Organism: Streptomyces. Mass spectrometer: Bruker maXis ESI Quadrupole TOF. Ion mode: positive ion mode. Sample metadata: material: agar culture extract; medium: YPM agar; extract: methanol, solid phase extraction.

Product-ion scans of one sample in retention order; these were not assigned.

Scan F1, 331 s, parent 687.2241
(669.217 74), (670.217 50), (671.222 33), (673.216 23), (685.206 41), (687.225 1000)

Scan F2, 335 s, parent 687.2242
(651.203 32), (669.215 77), (670.216 30), (671.218 36), (685.211 70), (687.226 1000)

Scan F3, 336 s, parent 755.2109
(239.071 39), (421.177 41), (637.288 54), (687.226 1000), (688.227 479), (689.228 321), (690.235 95), (691.229 234), (692.231 45), (709.218 38), (753.214 40), (755.214 80)

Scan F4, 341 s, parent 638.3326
(221.059 33), (237.055 86), (239.069 168), (243.071 28), (255.065 111), (257.081 26), (324.187 32), (375.168 37), (405.209 127), (406.211 36), (421.175 117), (422.173 24), (424.203 49), (437.168 27), (439.182 31), (455.176 27), (505.225 29), (606.309 1000), (607.311 334), (608.314 65), (635.333 69), (638.334 791)

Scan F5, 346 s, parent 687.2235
(669.215 66), (670.217 42), (671.213 40), (685.211 31), (687.227 1000)

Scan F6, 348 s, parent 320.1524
(154.087 36), (166.055 45), (168.071 42), (170.091 45), (183.112 59), (193.065 217), (194.069 43), (195.081 117), (220.099 52), (221.059 181), (222.046 35), (223.076 45), (224.060 42), (235.074 37), (239.070 1000), (240.073 92), (241.084 54), (257.081 161), (267.063 75), (267.101 46), (295.095 35), (320.153 55)

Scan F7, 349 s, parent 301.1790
(148.077 54), (154.087 232), (155.091 31), (156.103 23), (165.104 382), (166.087 70), (166.107 64), (168.103 221), (181.099 29), (183.114 201), (184.098 292), (185.103 23), (201.124 1000), (202.127 134), (203.128 26), (283.129 54)

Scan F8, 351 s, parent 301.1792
(148.078 30), (154.088 184), (165.104 383), (166.087 67), (166.105 49), (168.103 114), (183.114 108), (184.097 192), (201.124 1000), (202.126 59), (283.129 73), (284.133 39)

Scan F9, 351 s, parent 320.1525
(165.104 67), (168.070 84), (170.091 51), (177.071 55), (183.114 58), (184.100 50), (193.065 176), (195.081 159), (197.096 55), (201.124 55), (220.097 84), (221.060 235), (223.075 65), (236.071 49), (239.071 1000), (240.073 110), (243.062 50), (253.086 83), (257.081 226), (267.065 89), (295.097 48), (320.153 123)

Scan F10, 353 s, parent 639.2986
(221.059 103), (239.070 1000), (240.073 114), (241.086 91), (257.082 90), (295.097 139), (297.075 83), (339.086 114), (339.169 109), (410.158 108), (410.194 83), (421.175 220), (423.188 202), (439.185 320), (440.191 113), (495.211 103), (566.248 161), (567.247 82), (592.301 175), (606.309 99), (609.302 89), (639.301 928)

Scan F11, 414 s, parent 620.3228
(390.197 56), (405.208 171), (488.220 83), (505.225 924), (506.227 153), (588.297 158), (589.301 48), (620.325 1000)

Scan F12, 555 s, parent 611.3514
(261.111 44), (299.161 1000), (299.219 39), (300.165 148), (317.171 547), (318.175 137), (319.174 40), (609.318 32)

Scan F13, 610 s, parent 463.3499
(319.240 27), (329.293 132), (330.298 62), (463.351 1000)

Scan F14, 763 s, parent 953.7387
(193.052 60), (226.951 158), (297.296 70), (381.390 57), (530.430 69), (953.743 1000)

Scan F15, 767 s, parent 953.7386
(226.953 60), (297.297 56), (311.315 46), (953.744 1000)

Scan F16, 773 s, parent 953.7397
(158.966 35), (200.953 53), (226.950 65), (297.298 40), (311.313 37), (315.306 38), (445.332 55), (529.425 40), (953.745 1000)

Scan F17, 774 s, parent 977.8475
(158.966 47), (200.952 88), (226.951 129), (938.861 51), (977.851 1000)

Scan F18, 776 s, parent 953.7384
(179.001 25), (226.953 62), (297.296 58), (311.312 36), (529.427 42), (531.427 23), (953.742 1000)

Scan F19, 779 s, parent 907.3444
(200.952 48), (226.951 68), (504.873 58), (907.348 1000)

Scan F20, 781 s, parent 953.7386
(179.001 24), (193.055 23), (200.952 34), (226.950 30), (297.298 30), (311.311 39), (445.334 34), (529.426 17), (530.429 20), (531.441 31), (953.742 1000)

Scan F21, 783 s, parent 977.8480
(158.965 43), (200.952 46), (226.953 81), (413.262 39), (937.869 34), (938.860 32), (977.852 1000)

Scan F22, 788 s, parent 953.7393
(158.966 23), (200.954 18), (226.951 54), (263.093 15), (277.147 33), (297.297 47), (311.313 19), (529.424 16), (547.435 15), (775.202 19), (953.742 1000)

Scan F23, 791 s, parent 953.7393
(158.965 19), (179.003 16), (194.055 12), (200.951 26), (226.951 36), (253.021 17), (297.296 24), (311.311 21), (315.309 13), (381.388 14), (529.428 20), (530.429 12), (698.616 16), (951.867 13), (953.742 1000)

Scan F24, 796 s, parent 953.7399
(158.965 19), (179.001 25), (193.018 18), (200.953 17), (226.950 32), (267.035 15), (297.295 20), (311.307 19), (352.916 12), (381.388 14), (445.336 13), (527.946 13), (529.425 25), (530.428 12), (697.619 11), (698.614 16), (775.200 12), (817.186 12), (949.827 11), (953.743 1000)

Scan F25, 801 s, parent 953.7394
(147.850 20), (179.001 23), (193.053 15), (200.954 33), (226.953 46), (297.297 28), (311.313 18), (439.220 16), (529.428 19), (530.431 26), (775.204 27), (953.743 1000)

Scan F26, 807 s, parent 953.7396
(158.965 28), (179.002 17), (193.054 22), (200.951 23), (226.952 16), (277.147 16), (297.298 19), (311.313 19), (312.313 11), (315.308 14), (381.388 14), (431.282 12), (529.427 15), (546.874 11), (817.190 15), (953.744 1000)

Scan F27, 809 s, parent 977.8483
(200.954 33), (226.951 48), (775.204 47), (938.861 27), (977.852 1000)

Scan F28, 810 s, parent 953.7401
(200.953 22), (226.951 26), (267.035 16), (297.297 37), (298.298 15), (311.314 23), (529.427 16), (530.428 13), (531.430 14), (546.869 14), (775.209 11), (817.190 12), (953.744 1000)

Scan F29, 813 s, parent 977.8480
(158.966 26), (200.953 43), (226.952 51), (505.966 18), (775.201 52), (937.857 16), (938.869 37), (939.865 24), (941.857 16), (977.852 1000)

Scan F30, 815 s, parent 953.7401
(179.003 11), (193.053 12), (200.953 24), (226.951 34), (277.147 13), (297.297 20), (311.313 12), (315.309 11), (382.394 10), (432.283 11), (527.950 13), (530.430 12), (775.208 16), (951.870 10), (953.744 1000)

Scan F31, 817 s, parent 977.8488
(158.965 29), (200.953 36), (226.951 36), (775.199 42), (938.859 27), (939.873 18), (977.853 1000)

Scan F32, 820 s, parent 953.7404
(193.055 14), (200.954 25), (226.951 32), (263.094 10), (297.297 23), (311.312 15), (382.394 11), (431.287 11), (446.333 9), (529.427 21), (530.432 14), (698.614 9), (817.188 11), (953.744 1000)

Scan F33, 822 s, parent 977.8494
(158.965 19), (200.953 31), (226.952 32), (505.969 17), (775.203 37), (938.862 35), (939.866 14), (940.870 29), (974.226 17), (977.852 1000)

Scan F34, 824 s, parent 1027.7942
(200.953 80), (226.952 117), (1022.859 40), (1025.802 575), (1027.798 1000)

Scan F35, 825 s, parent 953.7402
(179.002 11), (193.052 11), (200.953 9), (226.952 22), (277.149 11), (297.297 26), (298.295 14), (311.313 20), (312.311 10), (431.283 12), (445.337 18), (529.425 20), (951.726 11), (953.743 1000)

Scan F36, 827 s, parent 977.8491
(200.953 21), (226.950 34), (775.204 18), (776.203 23), (938.864 28), (939.865 27), (977.854 1000)

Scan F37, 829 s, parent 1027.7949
(158.966 44), (200.953 80), (226.951 68), (249.076 49), (297.298 53), (1025.800 576), (1027.797 1000)

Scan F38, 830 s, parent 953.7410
(179.002 12), (193.052 14), (200.955 23), (226.952 11), (263.096 14), (267.032 8), (277.145 9), (297.300 10), (298.301 8), (311.310 11), (315.307 12), (445.334 13), (529.427 17), (530.429 12), (546.865 8), (949.818 11), (951.826 9), (951.878 8), (953.743 1000)

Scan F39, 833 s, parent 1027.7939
(158.965 60), (200.952 48), (226.951 63), (1023.871 41), (1025.802 551), (1027.799 1000)

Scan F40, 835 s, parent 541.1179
(147.067 55), (148.068 18), (149.065 17), (200.953 27), (207.033 24), (221.085 24), (222.085 16), (281.051 187), (282.052 140), (283.049 109), (284.050 27), (299.062 20), (300.062 22), (326.965 39), (327.966 37), (328.963 32), (341.018 17), (342.018 20), (343.014 16), (416.036 20), (417.033 23), (541.120 1000)

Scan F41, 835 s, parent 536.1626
(147.068 217), (148.068 29), (149.047 19), (207.033 78), (221.085 108), (223.064 46), (265.020 50), (281.051 1000), (282.051 259), (283.049 112), (284.048 22), (299.062 108), (300.062 22), (326.966 209), (327.966 66), (328.963 32), (341.018 122), (342.018 41), (344.975 20), (415.036 114), (416.037 48), (417.034 29)

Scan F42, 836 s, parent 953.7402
(158.966 16), (179.001 13), (193.017 12), (193.054 12), (200.953 21), (226.952 17), (297.297 16), (298.300 11), (311.313 13), (312.315 9), (450.298 10), (529.428 18), (530.425 9), (531.428 10), (546.870 11), (953.744 1000)

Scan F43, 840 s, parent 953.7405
(193.051 21), (200.953 32), (226.952 27), (263.095 12), (277.149 11), (297.297 41), (298.301 16), (315.307 10), (381.393 10), (445.338 16), (529.426 31), (530.428 16), (697.620 10), (891.353 13), (949.813 13), (953.744 1000)

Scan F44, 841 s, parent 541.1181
(147.067 41), (148.069 33), (190.942 28), (200.953 173), (207.035 33), (221.084 44), (223.081 31), (281.050 156), (282.052 149), (283.049 181), (284.048 32), (299.058 41), (300.061 39), (326.963 73), (327.966 75), (328.964 51), (342.019 53), (343.016 36), (541.119 1000)

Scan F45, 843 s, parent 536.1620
(147.067 182), (149.048 31), (190.943 76), (200.953 38), (207.032 59), (216.942 35), (221.086 79), (223.063 119), (265.020 40), (281.051 1000), (282.051 275), (283.048 112), (299.060 120), (300.064 35), (326.965 177), (327.965 74), (341.016 89), (342.018 56), (344.975 48), (415.035 128), (416.036 35), (417.036 53)

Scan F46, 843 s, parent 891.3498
(200.951 59), (415.142 47), (783.690 111), (784.692 90), (891.354 1000)

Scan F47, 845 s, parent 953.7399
(158.967 13), (193.054 15), (200.952 18), (226.955 18), (263.095 10), (297.297 45), (311.312 22), (315.308 12), (381.390 13), (445.334 12), (446.334 13), (504.880 11), (529.423 14), (530.433 21), (951.819 9), (953.744 1000)

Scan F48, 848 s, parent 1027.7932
(158.967 49), (200.953 77), (226.951 103), (1023.864 57), (1025.800 600), (1027.799 1000)

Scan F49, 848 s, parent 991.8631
(158.966 80), (200.954 52), (226.951 128), (281.052 69), (341.019 45), (355.067 109), (371.103 39), (939.847 44), (991.866 1000)

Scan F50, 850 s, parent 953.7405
(158.967 20), (179.002 10), (193.016 11), (193.056 12), (200.954 10), (226.952 10), (297.296 29), (298.301 16), (311.313 12), (315.305 10), (329.330 10), (445.334 9), (529.429 11), (530.435 18), (531.425 9), (547.436 10), (817.189 13), (949.825 11), (953.743 1000)

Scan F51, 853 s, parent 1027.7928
(158.965 58), (200.952 92), (226.950 96), (297.296 40), (1022.875 118), (1023.867 40), (1024.861 51), (1025.800 482), (1027.797 1000)

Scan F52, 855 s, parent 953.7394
(158.966 12), (179.001 19), (193.017 10), (200.953 15), (226.951 26), (227.217 9), (263.095 14), (277.146 16), (297.297 31), (311.313 20), (329.322 11), (432.283 14), (529.429 26), (530.431 17), (531.428 13), (951.822 10), (953.744 1000)

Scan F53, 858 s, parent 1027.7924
(200.952 65), (226.952 86), (250.082 42), (297.294 44), (417.262 59), (1025.802 646), (1027.798 1000)

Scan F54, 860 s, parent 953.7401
(179.002 33), (193.015 15), (193.053 12), (200.955 14), (226.953 13), (277.150 11), (297.296 48), (298.299 24), (299.297 11), (311.312 30), (312.314 13), (381.390 11), (382.396 11), (445.332 15), (478.875 10), (529.428 16), (530.433 23), (531.427 15), (546.867 9), (547.437 11), (951.877 9), (953.744 1000)

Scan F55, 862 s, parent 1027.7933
(158.968 51), (200.952 99), (226.952 70), (1023.852 42), (1025.800 565), (1027.798 1000)

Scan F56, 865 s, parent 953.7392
(158.966 9), (179.002 11), (193.018 12), (193.053 10), (200.953 22), (226.951 11), (267.033 13), (297.298 38), (298.300 10), (311.311 30), (329.324 11), (371.316 9), (381.390 15), (431.281 12), (432.288 9), (446.336 13), (529.426 21), (530.427 16), (697.618 11), (698.612 11), (716.628 11), (953.742 1000)

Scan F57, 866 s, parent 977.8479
(200.953 16), (226.953 18), (937.858 18), (938.862 41), (939.868 27), (940.863 15), (977.853 1000)

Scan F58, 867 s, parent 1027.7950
(226.951 74), (1025.799 485), (1027.798 1000)

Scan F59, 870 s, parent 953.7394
(158.966 10), (193.054 15), (200.954 12), (226.953 20), (263.094 8), (297.296 17), (298.300 8), (311.311 16), (315.307 9), (371.318 13), (529.426 18), (530.429 19), (697.609 10), (951.728 9), (951.820 10), (953.743 1000)

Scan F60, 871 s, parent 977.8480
(200.951 27), (226.951 32), (937.861 25), (938.864 30), (977.852 1000)

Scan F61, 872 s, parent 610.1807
(147.068 195), (200.952 103), (207.033 63), (221.085 585), (222.086 114), (223.082 76), (266.999 619), (267.999 158), (268.997 86), (281.051 529), (282.052 127), (283.050 76), (285.010 79), (299.062 67), (326.965 86), (355.069 1000), (356.069 386), (357.067 203), (400.984 242), (401.984 77), (402.981 61), (415.036 111)

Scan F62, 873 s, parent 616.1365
(147.067 65), (149.064 35), (207.035 27), (221.084 145), (222.085 98), (223.084 32), (266.999 116), (268.000 76), (268.997 145), (281.051 116), (282.051 71), (283.050 77), (284.051 27), (355.069 118), (356.070 148), (357.069 186), (358.069 71), (359.066 37), (401.984 40), (402.981 52), (416.035 30), (616.138 1000)

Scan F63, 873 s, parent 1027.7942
(158.965 57), (200.953 64), (226.952 88), (297.296 53), (1025.801 660), (1027.798 1000)
